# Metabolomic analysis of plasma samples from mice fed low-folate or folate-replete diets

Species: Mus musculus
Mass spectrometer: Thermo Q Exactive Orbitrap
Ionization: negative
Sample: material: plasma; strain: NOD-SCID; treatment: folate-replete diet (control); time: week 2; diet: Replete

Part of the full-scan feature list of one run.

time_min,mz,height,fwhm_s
12.43,232.875,4.4e4,14
12.43,93.001,4.0e4,163
12.45,391.033,4.5e5,6
12.45,191.010,3.6e5,11
12.45,191.007,1.7e5,13
12.45,408.924,1.5e5,7
12.45,310.957,9.1e4,11
12.45,312.933,9.0e4,9
12.45,239.060,7.1e4,34
12.45,371.067,4.5e4,55
12.45,177.093,3.5e4,70
12.47,231.000,3.4e5,12
12.47,206.946,8.1e4,9
12.47,191.051,7.7e4,12
12.47,92.022,7.0e4,15
12.47,169.000,5.2e4,16
12.47,296.983,3.4e4,7
12.49,212.990,4.6e5,12
12.49,310.970,4.2e5,8
12.49,450.949,3.0e5,7
12.49,432.939,8.5e4,7
12.49,430.918,7.2e4,7
12.49,232.998,6.1e4,11
12.49,260.874,5.4e4,13
12.49,336.869,4.1e4,16
12.49,279.953,3.9e4,12
12.51,143.108,3.3e5,66
12.51,126.989,2.0e5,12
12.51,217.017,1.4e5,15
12.51,154.999,1.2e5,12
12.51,107.934,1.1e5,207
12.51,332.951,1.1e5,9
12.51,449.952,6.9e4,7
12.51,216.020,5.3e4,8
12.51,130.999,5.1e4,19
12.51,127.990,4.6e4,9
12.51,77.970,3.9e4,67
12.53,125.900,2.6e5,8
12.53,189.125,1.7e5,18
12.53,78.959,1.4e5,20
